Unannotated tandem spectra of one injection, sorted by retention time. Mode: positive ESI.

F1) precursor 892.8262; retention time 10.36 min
m/z        I(rel) %
=====================
59.063     1
88.113     13
323.098    1
547.509    1
551.482    1
552.502    1
575.391    1
576.508    2
577.512    2
590.483    1
591.537    1
827.620    1
827.656    3
857.705    6
874.857    1
875.716    2
875.772    1
889.991    1
892.819    100

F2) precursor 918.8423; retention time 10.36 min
m/z        I(rel) %
=====================
88.114     47
612.883    7
613.889    86
614.894    13
918.839    100

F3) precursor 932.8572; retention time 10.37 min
m/z        I(rel) %
=====================
102.129    38
932.853    100

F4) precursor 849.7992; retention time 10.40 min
m/z        I(rel) %
=====================
548.471    5
549.484    7
550.487    13
551.501    31
552.504    57
575.500    53
576.503    100
577.516    7
578.518    14
604.532    6

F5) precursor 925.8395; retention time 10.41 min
m/z        I(rel) %
=====================
203.179    7
269.224    6
287.235    10
313.254    7
339.288    6
341.303    8
577.514    43
578.518    68
603.531    58
604.534    100
605.546    17
606.549    35
623.499    17
624.501    37
625.514    20
626.519    39
627.531    12
628.533    28
651.530    13
652.532    34
890.760    6
908.771    75

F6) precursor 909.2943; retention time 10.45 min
m/z        I(rel) %
=====================
601.506    2
602.504    1
603.515    1
604.536    1
604.823    14
604.864    1
605.832    15
606.845    10
607.843    13
608.855    8
609.857    9
610.866    7
611.870    5
612.867    2
613.881    1
621.468    2
623.481    1
624.477    2
626.517    1
652.587    2
905.746    18
909.285    100

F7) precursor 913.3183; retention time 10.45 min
m/z        I(rel) %
=====================
591.530    5
592.532    1
607.843    2
608.855    21
609.862    25
610.868    19
611.875    14
612.877    8
613.515    2
613.889    3
625.513    1
639.529    2
894.854    2
895.760    2
913.312    100

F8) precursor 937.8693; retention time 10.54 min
m/z        I(rel) %
=====================
102.128    13
103.132    5
264.264    4
264.277    2
265.275    3
615.629    5
632.632    12
633.633    41
855.734    20
931.756    2
931.788    2
937.873    100

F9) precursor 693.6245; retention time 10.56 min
m/z        I(rel) %
=====================
369.350    29
370.354    87
371.358    100
372.361    42
676.597    4
693.623    56

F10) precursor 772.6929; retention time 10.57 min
m/z        I(rel) %
=====================
83.087     1
100.113    24
175.143    1
184.070    2
343.192    10
344.199    8
369.351    3
370.343    2
772.689    100

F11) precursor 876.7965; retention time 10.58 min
m/z        I(rel) %
=====================
265.253    7
575.499    34
577.513    100
579.093    6
579.526    30
603.529    83
605.540    10
859.768    18
873.998    5
876.793    61

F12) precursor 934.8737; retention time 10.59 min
m/z        I(rel) %
=====================
74.097     1
88.114     3
102.129    24
652.530    2
934.865    100

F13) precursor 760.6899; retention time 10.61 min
m/z        I(rel) %
=====================
88.079     6
88.113     46
184.073    100
185.079    7
760.690    72

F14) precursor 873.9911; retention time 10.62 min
m/z        I(rel) %
=====================
184.070    13
573.463    5
574.492    15
575.497    42
575.520    7
576.501    100
591.526    10
599.499    33
600.489    35
600.511    15
601.515    7
602.515    10
603.547    4
758.568    6
786.588    68
786.623    10
838.698    4
856.703    5
856.747    55
856.834    4

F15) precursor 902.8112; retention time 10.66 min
m/z        I(rel) %
=====================
263.237    5
575.500    14
577.514    19
579.530    5
601.513    73
603.528    83
605.544    69
607.560    4
629.545    27
867.771    5
885.782    27
899.925    4
902.806    100

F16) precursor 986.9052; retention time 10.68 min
m/z        I(rel) %
=====================
88.114     4
102.129    12
986.899    100

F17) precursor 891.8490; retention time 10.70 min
m/z        I(rel) %
=====================
564.502    5
575.498    6
576.504    11
577.516    11
578.519    21
589.515    14
590.518    27
591.531    57
592.534    100
593.547    13
594.549    27
603.530    33
604.534    66
605.546    5
606.549    10
617.546    14
618.550    32
632.563    5
874.786    8

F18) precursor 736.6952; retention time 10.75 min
m/z        I(rel) %
=====================
88.079     12
88.113     100
178.999    4
369.357    5
431.280    26
683.558    14
701.579    50
718.748    5
719.591    10
736.687    90

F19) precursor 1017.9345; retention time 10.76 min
m/z        I(rel) %
=====================
102.128    2
369.349    42
579.535    2
617.511    2
647.584    3
671.621    2
672.602    3
696.608    3
697.612    2
718.634    3
883.759    8
935.793    14
935.842    2
959.774    7
959.846    2
1017.926   100

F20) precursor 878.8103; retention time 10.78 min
m/z        I(rel) %
=====================
551.501    16
577.514    100
579.529    95
605.545    93
607.558    5
861.785    8
876.005    4
878.809    84

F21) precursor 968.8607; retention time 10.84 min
m/z        I(rel) %
=====================
580.530    1
597.482    6
599.499    3
619.568    2
621.581    1
622.576    1
625.517    2
645.570    1
647.592    3
653.546    2
667.563    1
669.573    3
671.589    10
673.607    7
685.601    1
695.590    1
867.806    1
867.836    1
883.758    1
910.785    4
951.832    11
968.855    100

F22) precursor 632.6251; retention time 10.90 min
m/z        I(rel) %
=====================
102.130    2
252.266    5
264.268    37
282.274    4
282.288    2
441.321    2
469.348    2
602.633    4
614.618    8
632.629    100

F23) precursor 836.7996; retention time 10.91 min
m/z        I(rel) %
=====================
535.505    5
537.521    53
551.498    5
563.537    100
565.553    7
577.516    15
591.566    4
819.776    15
836.800    63

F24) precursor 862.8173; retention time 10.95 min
m/z        I(rel) %
=====================
561.518    29
563.535    45
565.551    100
575.498    12
577.518    5
589.551    59
591.569    4
603.529    15
845.789    14
862.815    96

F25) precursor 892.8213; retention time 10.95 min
m/z        I(rel) %
=====================
323.100    1
521.449    1
535.462    1
549.484    2
563.499    2
565.526    1
577.517    7
579.532    6
591.530    17
593.547    16
605.545    10
607.562    3
619.562    14
621.579    3
633.574    2
635.594    5
647.595    1
827.647    2
827.678    1
845.676    1
857.700    3
892.825    100

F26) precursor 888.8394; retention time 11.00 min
m/z        I(rel) %
=====================
565.552    8
573.484    9
587.533    20
589.551    57
591.565    100
593.581    19
601.516    19
603.535    10
615.567    28
617.583    11
871.810    32

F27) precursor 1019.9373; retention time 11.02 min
m/z        I(rel) %
=====================
369.350    33
937.812    100
961.818    6
1019.948   77

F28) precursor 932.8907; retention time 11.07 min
m/z        I(rel) %
=====================
547.468    9
575.499    73
577.514    4
603.530    48
605.544    10
631.560    44
633.576    36
635.591    100
659.592    68
661.605    7
687.621    8
915.830    5

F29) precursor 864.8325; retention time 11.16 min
m/z        I(rel) %
=====================
549.485    4
563.532    29
565.551    86
577.514    13
579.527    4
591.567    100
593.583    14
605.547    8
619.596    8
847.804    19
864.827    86

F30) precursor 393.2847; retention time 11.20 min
m/z        I(rel) %
=====================
57.072     5
71.088     5
149.023    100
150.027    95
151.029    65
167.033    12
168.037    11
169.038    11
263.153    4
280.162    8
281.165    11
393.289    89

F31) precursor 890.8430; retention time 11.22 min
m/z        I(rel) %
=====================
575.499    18
589.551    13
591.568    9
593.583    100
603.526    5
617.581    79
873.823    10
890.847    90

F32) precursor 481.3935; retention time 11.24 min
m/z        I(rel) %
=====================
88.113     100
89.117     88
90.127     11
91.121     4
102.129    12
132.140    16
224.056    10
311.120    12
361.128    4
413.265    23
464.163    20

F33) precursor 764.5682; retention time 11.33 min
m/z        I(rel) %
=====================
88.114     1
102.129    10
184.075    1
185.078    1
537.492    1
579.536    11
663.453    2
747.612    1
764.571    100

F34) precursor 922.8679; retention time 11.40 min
m/z        I(rel) %
=====================
523.468    3
537.486    6
551.500    15
577.514    5
579.530    3
621.582    5
635.595    2
649.609    37
663.626    8
677.636    5
922.873    100

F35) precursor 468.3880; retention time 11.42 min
m/z        I(rel) %
=====================
88.113     3
89.061     5
133.085    10
177.109    4
239.150    3
283.174    51
451.359    17
468.386    100

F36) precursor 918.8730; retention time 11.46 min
m/z        I(rel) %
=====================
575.501    6
603.530    15
617.583    31
619.599    28
621.614    97
645.613    33
901.851    12
918.875    100

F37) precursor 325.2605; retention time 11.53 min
m/z        I(rel) %
=====================
84.082     5
88.113     100
208.170    9
223.105    6
238.155    13
242.186    12
264.989    11
265.071    4
283.175    5
308.260    5
325.259    63

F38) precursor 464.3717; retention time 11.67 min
m/z        I(rel) %
=====================
74.099     59
88.112     12
102.130    5
417.330    3
431.082    3
447.123    13
464.371    100

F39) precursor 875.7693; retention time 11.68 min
m/z        I(rel) %
=====================
263.245    2
575.499    8
575.522    3
576.503    14
577.508    6
578.515    17
601.509    6
601.530    3
602.513    16
602.540    6
602.601    1
604.515    1
703.532    5
788.591    2
788.619    3
799.614    1
815.624    1
840.513    2
840.752    5
858.762    1
858.889    2
875.780    100

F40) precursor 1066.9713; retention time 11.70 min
m/z        I(rel) %
=====================
571.474    1
599.496    10
653.528    1
719.679    1
720.686    1
721.684    1
745.703    1
767.683    2
769.700    13
771.715    3
793.693    1
981.876    7
1008.872   1
1008.904   1
1049.939   9
1066.962   100

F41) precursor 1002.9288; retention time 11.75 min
m/z        I(rel) %
=====================
561.484    1
575.500    3
589.516    2
603.530    14
617.546    1
631.560    1
673.608    1
687.623    1
701.639    11
703.655    8
705.669    17
715.654    2
729.672    3
743.685    1
985.915    1
1002.935   100

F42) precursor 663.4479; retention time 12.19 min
m/z        I(rel) %
=====================
88.113     3
102.128    6
383.139    2
439.202    5
495.264    24
551.325    25
562.397    18
576.412    30
607.387    27
663.447    100

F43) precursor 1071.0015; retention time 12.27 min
m/z        I(rel) %
=====================
575.500    9
601.514    4
603.530    2
685.609    1
687.621    1
769.700    2
771.716    6
773.733    17
797.732    10
1053.971   3
1070.996   100

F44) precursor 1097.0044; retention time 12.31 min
m/z        I(rel) %
=====================
573.484    1
601.515    12
797.732    14
799.749    14
823.751    1
825.767    1
1061.962   1
1079.983   5
1097.011   100

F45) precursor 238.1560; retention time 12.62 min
m/z        I(rel) %
=====================
84.083     7
88.113     100
112.052    4
137.034    4
137.072    4
154.060    4
154.096    7
179.082    5
196.109    10
196.144    12
221.152    11
238.155    47

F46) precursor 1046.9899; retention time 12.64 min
m/z        I(rel) %
=====================
577.514    19
605.548    1
745.701    2
747.716    23
773.734    18
775.744    1
1046.997   100

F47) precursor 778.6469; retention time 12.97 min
m/z        I(rel) %
=====================
116.145    5
221.047    18
237.042    4
461.289    6
473.325    28
491.338    4
725.611    11
743.616    93
761.631    11
778.653    100

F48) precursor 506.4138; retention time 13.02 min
m/z        I(rel) %
=====================
88.113     28
102.130    7
116.144    100
506.415    60

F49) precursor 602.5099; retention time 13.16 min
m/z        I(rel) %
=====================
88.114     100
133.088    6
212.117    12
416.253    11
417.259    19
585.381    4
585.447    7

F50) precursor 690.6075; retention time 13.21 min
m/z        I(rel) %
=====================
369.349    100
690.610    42

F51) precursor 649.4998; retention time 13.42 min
m/z        I(rel) %
=====================
88.113     14
562.399    100

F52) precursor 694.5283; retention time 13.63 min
m/z        I(rel) %
=====================
579.531    100
694.534    30

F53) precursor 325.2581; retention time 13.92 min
m/z        I(rel) %
=====================
84.083     6
88.114     100
102.129    4
208.169    6
223.106    6
238.154    16
242.185    12
264.985    11
283.176    4
308.260    6
325.263    79

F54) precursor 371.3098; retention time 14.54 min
m/z        I(rel) %
=====================
59.063     31
88.113     59
101.061    9
102.130    23
111.045    15
129.054    44
147.067    9
241.182    9
259.187    16
266.999    9
268.263    16
284.163    10
284.199    11
310.920    6
311.012    7
311.037    10
311.123    13
327.000    6
354.163    5
354.370    7
355.075    7
371.312    100

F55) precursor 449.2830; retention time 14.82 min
m/z        I(rel) %
=====================
59.064     100
449.284    53

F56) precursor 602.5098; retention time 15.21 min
m/z        I(rel) %
=====================
88.113     100
133.086    5
212.118    18
413.266    6
416.255    14
417.255    17
525.221    5
567.478    4

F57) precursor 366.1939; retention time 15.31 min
m/z        I(rel) %
=====================
88.113     55
201.046    11
279.092    100
366.198    34

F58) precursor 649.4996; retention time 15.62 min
m/z        I(rel) %
=====================
88.113     15
562.398    100

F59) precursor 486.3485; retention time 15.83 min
m/z        I(rel) %
=====================
59.063     2
88.113     38
102.128    3
269.105    2
399.239    2
469.407    2
486.353    100

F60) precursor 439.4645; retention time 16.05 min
m/z        I(rel) %
=====================
88.114     100
102.128    12
338.200    5
352.356    18
379.169    5
422.349    4
439.459    70

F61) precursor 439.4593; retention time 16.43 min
m/z        I(rel) %
=====================
88.113     100
102.128    12
352.200    6
352.232    5
352.355    13
421.305    5
422.345    6
439.460    69

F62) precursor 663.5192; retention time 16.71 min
m/z        I(rel) %
=====================
88.114     7
102.128    17
383.137    9
439.199    27
495.263    100
551.326    85
562.401    57
576.415    79
607.387    92
663.523    65

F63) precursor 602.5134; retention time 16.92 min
m/z        I(rel) %
=====================
88.114     54
133.088    2
212.117    9
416.252    6
417.255    8
585.447    4
602.509    100

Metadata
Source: Rattus norvegicus
Time: 14 week of age
Sex: Male
Strain: low capacity runner (LCR)
Treatment: untrained control
Method: RP LC-QTOF
Material: plasma
Title: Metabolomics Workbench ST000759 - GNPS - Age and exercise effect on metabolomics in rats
